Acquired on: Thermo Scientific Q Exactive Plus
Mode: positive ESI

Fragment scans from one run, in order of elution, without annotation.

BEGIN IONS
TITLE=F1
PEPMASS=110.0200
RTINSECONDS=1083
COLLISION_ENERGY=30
68.2973 100
71.9888 91
END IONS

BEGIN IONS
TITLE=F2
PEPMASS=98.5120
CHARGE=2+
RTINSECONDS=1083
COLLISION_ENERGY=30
54.6640 11
55.0548 20
56.9428 16
57.9355 12
69.0783 33
69.0818 10
72.9378 30
79.0548 26
81.0451 22
81.0701 100
107.5117 12
121.7785 10
185.8217 12
END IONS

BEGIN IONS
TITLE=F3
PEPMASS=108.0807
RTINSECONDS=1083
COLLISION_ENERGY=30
54.6465 95
66.4602 94
66.5984 100
81.3786 92
END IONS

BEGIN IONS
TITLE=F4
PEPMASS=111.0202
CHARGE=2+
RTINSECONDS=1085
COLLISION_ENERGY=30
51.0340 91
58.5999 85
105.7893 100
END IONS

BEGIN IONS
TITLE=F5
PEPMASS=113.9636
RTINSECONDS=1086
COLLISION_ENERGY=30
57.2984 65
70.1773 100
END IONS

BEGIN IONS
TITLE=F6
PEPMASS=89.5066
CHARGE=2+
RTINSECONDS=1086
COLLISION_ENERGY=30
55.9350 5
71.9407 5
72.9376 26
74.9980 11
75.4964 4
77.9990 7
84.0030 4
86.5056 10
87.0041 81
87.5056 4
88.0042 9
96.0092 13
97.0095 8
98.5119 22
108.9582 12
112.9667 7
113.9636 100
115.9640 17
116.9718 7
131.9741 56
133.9745 7
154.9901 15
END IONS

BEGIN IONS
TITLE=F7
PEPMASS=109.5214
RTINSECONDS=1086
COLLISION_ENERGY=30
53.6481 100
55.4245 93
56.9370 77
END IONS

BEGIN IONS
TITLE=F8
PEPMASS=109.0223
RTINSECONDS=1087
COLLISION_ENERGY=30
58.6510 97
59.3006 100
65.6412 93
END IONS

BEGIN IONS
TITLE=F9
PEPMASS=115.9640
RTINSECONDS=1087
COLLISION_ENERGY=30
66.0955 100
68.4211 78
70.7755 98
96.6819 84
END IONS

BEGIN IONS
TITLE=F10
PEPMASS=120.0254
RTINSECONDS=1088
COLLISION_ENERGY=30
51.6864 77
52.1483 76
59.9116 77
60.2710 84
61.2017 72
70.6503 100
72.3535 70
97.4229 90
END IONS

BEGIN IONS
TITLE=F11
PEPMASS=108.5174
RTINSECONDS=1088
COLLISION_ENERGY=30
62.2772 46
63.1126 47
69.7922 100
91.9172 46
97.4225 71
END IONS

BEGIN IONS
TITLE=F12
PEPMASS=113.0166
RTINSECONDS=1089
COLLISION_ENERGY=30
67.7017 100
86.1437 86
END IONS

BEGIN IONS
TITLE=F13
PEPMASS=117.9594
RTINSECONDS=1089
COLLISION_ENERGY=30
52.1439 41
58.6173 38
69.5583 100
70.9297 34
96.8021 37
97.4247 42
102.3003 35
103.7864 39
END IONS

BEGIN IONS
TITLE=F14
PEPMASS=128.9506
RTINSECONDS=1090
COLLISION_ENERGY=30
64.1794 100
64.5621 87
92.6533 86
101.3973 76
108.8169 89
112.6442 82
113.1199 88
126.9579 90
END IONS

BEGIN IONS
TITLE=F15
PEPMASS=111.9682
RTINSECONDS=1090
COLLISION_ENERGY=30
57.7227 78
63.7918 71
70.2500 100
78.6682 65
99.0402 61
100.8406 63
END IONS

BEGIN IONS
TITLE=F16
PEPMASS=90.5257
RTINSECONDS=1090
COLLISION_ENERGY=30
55.0550 3
57.9354 27
59.9308 5
65.0391 3
72.0811 6
72.9376 10
73.9381 3
74.9382 4
78.9996 3
84.9459 4
87.0041 12
88.0043 100
89.0020 14
END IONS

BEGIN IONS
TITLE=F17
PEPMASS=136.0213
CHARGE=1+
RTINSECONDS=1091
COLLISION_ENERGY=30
52.5012 37
70.5963 54
104.4145 39
134.3220 41
136.0215 100
END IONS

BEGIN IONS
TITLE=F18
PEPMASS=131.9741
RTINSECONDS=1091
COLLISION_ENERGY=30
88.0043 100
89.0023 38
97.0098 75
98.0071 35
117.9598 20
123.0277 19
END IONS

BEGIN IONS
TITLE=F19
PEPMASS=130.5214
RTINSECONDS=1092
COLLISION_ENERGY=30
58.4956 100
94.5850 74
97.0095 83
END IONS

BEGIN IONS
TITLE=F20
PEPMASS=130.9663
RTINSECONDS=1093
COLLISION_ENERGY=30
62.5140 35
64.8233 32
87.2391 33
88.0046 80
97.0097 100
END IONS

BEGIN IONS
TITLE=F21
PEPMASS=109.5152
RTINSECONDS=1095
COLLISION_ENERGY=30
54.9944 43
70.0805 100
75.0087 45
96.9040 43
END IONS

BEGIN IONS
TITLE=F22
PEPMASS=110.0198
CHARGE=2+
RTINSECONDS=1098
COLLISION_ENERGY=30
62.4416 64
69.7699 100
97.2624 72
114.5092 67
158.5905 67
165.4591 69
END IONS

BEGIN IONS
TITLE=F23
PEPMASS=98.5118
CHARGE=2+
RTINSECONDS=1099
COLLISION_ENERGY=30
53.0393 15
55.0549 15
55.9351 8
56.9429 20
57.9354 93
70.0169 9
70.0657 20
72.9375 63
77.9991 10
79.0546 53
81.0701 100
87.0040 86
88.0045 26
90.9476 36
97.0096 23
98.5122 22
113.9637 53
115.9640 21
116.9717 13
131.9745 30
133.9747 10
166.9595 7
END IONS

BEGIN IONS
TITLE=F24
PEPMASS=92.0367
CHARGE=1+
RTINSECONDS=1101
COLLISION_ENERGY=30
52.0188 40
59.9309 30
89.0019 100
90.0005 15
END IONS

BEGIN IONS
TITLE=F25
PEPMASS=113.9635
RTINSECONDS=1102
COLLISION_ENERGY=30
68.7340 52
70.1763 100
107.1387 65
END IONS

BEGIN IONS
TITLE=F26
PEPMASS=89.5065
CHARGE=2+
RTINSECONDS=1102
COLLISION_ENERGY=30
55.9350 5
72.9375 25
74.9979 4
75.4963 4
77.9991 5
86.5056 4
87.0041 92
87.5054 3
88.0041 5
89.5067 3
96.0092 14
97.0094 4
98.5119 23
108.9582 12
110.0200 3
112.9666 3
113.9636 100
115.9640 9
116.9718 3
131.9741 61
133.9745 4
154.9901 14
END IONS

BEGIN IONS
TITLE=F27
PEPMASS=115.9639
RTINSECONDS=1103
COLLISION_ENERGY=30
55.5356 75
57.3808 83
70.0471 100
96.6484 82
END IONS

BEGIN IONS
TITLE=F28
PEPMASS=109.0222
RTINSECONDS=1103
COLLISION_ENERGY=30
53.5446 23
68.6733 100
97.4253 54
100.8150 27
103.0902 25
END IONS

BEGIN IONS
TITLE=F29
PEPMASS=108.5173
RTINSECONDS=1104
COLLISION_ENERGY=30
51.7875 100
54.3935 67
57.8243 72
81.6311 70
103.4366 70
END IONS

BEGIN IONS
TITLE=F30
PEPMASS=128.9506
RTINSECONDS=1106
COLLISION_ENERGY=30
50.9498 85
52.6309 77
56.6017 79
59.2564 74
70.3598 72
70.5983 100
121.3107 75
END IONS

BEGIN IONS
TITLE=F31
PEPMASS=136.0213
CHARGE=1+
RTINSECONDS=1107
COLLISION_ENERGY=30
56.4892 31
69.3171 37
77.8249 34
86.3343 37
103.2470 37
125.6937 34
136.0217 100
END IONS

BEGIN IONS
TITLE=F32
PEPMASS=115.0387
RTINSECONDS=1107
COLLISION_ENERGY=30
62.0150 58
69.8476 100
69.8508 63
71.1662 63
96.1794 72
97.4235 66
105.9990 62
END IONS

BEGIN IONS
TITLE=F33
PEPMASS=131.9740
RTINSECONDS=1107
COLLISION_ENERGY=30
54.3194 99
56.6482 91
70.4192 87
98.4614 100
101.2824 91
END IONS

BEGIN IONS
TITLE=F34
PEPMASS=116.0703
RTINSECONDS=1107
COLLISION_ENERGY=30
101.3017 100
END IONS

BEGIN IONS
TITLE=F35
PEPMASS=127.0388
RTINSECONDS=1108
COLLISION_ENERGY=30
66.2316 59
67.4182 54
70.1042 100
73.8988 65
94.7401 58
97.4223 81
99.3345 69
101.2502 75
113.3974 63
END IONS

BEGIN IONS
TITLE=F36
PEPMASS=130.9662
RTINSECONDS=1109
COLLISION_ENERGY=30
50.9662 69
59.0866 74
64.1994 64
64.8033 68
70.4710 100
86.1380 79
99.6761 63
END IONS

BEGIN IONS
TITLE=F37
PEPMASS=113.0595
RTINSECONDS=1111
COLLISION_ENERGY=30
50.6508 74
70.2652 92
76.5243 100
END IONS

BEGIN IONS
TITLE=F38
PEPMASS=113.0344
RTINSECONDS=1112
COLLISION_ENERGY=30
56.7694 97
102.4801 100
108.5107 99
END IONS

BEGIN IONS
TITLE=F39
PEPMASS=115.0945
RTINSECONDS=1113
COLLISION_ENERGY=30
50.0126 86
52.1447 99
55.2369 100
75.1700 82
83.0056 89
87.3685 76
97.4265 82
100.6305 99
END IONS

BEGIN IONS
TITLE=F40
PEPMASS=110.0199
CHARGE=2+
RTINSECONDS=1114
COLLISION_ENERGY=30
51.5711 61
55.5330 63
56.9100 60
69.7695 100
69.7728 94
77.7352 57
97.4247 70
108.3224 65
119.4900 65
120.9815 63
124.4434 81
145.4937 73
154.6398 78
173.6698 77
191.8104 73
217.4736 63
END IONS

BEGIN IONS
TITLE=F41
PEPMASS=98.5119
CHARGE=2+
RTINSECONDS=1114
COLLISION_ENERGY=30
53.0393 10
55.0549 12
55.9349 7
56.9429 7
57.9354 35
69.4435 11
70.0656 22
71.0496 8
72.9375 37
79.0546 56
81.0702 100
87.0041 50
88.0044 15
88.6859 6
90.9476 16
96.0092 9
97.0096 18
98.5123 13
113.9638 42
115.9643 15
116.9721 8
131.9739 26
END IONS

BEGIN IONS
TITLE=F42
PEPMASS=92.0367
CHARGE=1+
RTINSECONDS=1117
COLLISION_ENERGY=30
52.0187 21
58.8878 14
59.9309 20
89.0020 100
END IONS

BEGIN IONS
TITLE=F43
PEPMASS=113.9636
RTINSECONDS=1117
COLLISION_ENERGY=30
63.8891 70
65.8084 73
67.0812 67
70.1775 88
81.8927 67
97.4239 100
END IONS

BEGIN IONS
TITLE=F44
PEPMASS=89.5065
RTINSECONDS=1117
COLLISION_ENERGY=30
55.9350 5
72.0813 4
72.9376 27
74.9979 3
77.9990 5
84.0030 2
87.0042 100
88.0043 5
END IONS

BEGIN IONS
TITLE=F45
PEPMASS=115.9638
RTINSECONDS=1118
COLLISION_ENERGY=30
57.2000 100
57.2027 92
62.5382 97
70.6275 87
86.7924 99
91.5390 91
97.4238 95
END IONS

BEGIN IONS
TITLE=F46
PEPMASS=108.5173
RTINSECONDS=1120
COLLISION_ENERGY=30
55.4779 93
57.1392 81
71.5038 100
83.0983 88
102.1887 84
END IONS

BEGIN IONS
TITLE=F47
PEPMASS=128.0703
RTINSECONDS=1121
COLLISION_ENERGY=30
55.6907 80
70.5973 100
END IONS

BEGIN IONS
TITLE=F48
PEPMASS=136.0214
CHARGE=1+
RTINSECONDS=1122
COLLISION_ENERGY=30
85.3100 32
106.1231 35
136.0213 100
END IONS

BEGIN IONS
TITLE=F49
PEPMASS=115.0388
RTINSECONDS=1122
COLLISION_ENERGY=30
53.2067 96
90.1949 99
97.4275 82
98.1836 85
99.3822 100
END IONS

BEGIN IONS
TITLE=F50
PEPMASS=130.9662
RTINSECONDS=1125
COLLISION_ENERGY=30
51.9726 58
55.1260 56
63.8102 63
64.3477 77
69.8109 100
77.4143 74
89.2532 55
96.6001 60
97.0786 69
97.4273 66
121.6435 60
END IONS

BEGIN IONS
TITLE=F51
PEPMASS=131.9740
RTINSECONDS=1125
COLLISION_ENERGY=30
52.5299 82
53.5312 83
53.7791 96
63.1116 77
82.6875 100
89.0362 92
94.5047 78
107.6591 81
END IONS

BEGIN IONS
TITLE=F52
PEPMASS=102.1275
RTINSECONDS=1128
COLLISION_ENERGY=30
50.8098 86
70.5972 85
75.0260 95
96.9974 82
97.4229 100
END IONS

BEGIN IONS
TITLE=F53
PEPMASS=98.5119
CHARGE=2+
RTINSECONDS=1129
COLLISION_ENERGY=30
53.0392 13
55.0549 12
55.9351 5
57.0342 6
57.9354 21
70.0657 18
71.0496 11
72.9376 33
77.8150 6
79.0546 47
81.0701 100
87.0042 35
88.0042 14
90.9477 12
96.0089 7
97.0095 10
98.5122 11
113.9638 29
115.9640 11
131.9744 19
133.9742 7
189.1667 5
END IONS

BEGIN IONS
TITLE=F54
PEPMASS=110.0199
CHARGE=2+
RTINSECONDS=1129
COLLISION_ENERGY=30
53.4358 37
55.4104 40
69.7713 100
94.7753 40
94.9987 37
97.1964 43
111.9128 35
114.0025 34
131.4496 39
190.1616 46
197.4817 39
212.0108 37
217.4042 39
END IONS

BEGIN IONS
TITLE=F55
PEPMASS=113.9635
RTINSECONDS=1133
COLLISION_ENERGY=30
55.1010 70
57.6204 59
70.1761 100
96.8462 58
101.8620 57
END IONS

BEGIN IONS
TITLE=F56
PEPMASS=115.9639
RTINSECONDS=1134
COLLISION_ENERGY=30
50.4610 83
55.9895 75
77.7954 100
97.4714 88
END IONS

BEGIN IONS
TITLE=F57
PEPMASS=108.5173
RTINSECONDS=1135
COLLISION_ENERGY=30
50.7015 99
62.2534 81
69.6437 99
75.6489 88
87.7737 98
88.0443 100
104.0342 97
END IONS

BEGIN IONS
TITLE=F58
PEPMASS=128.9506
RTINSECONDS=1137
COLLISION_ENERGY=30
50.8271 19
52.6894 18
54.5865 19
56.5686 19
61.1977 26
62.4618 19
68.4079 100
80.7079 17
86.5729 19
97.4248 58
126.3751 21
END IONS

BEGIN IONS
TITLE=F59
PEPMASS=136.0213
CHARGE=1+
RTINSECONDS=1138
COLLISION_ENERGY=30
57.9131 32
92.9501 35
136.0219 100
END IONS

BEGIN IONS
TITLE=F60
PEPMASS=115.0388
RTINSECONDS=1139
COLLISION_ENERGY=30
54.2814 92
60.6298 88
69.9484 85
71.0959 100
93.5876 92
END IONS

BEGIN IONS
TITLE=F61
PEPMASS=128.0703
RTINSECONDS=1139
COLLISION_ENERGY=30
51.5111 100
70.6000 91
70.6034 93
85.5330 94
END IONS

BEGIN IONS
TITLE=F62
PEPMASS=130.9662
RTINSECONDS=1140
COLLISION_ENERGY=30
54.6313 46
62.6927 49
68.1347 60
69.8106 100
84.2483 53
97.4252 83
113.9641 66
END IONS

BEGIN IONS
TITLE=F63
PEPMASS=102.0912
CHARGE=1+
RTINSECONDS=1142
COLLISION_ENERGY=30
51.9709 100
52.1436 90
60.4556 87
END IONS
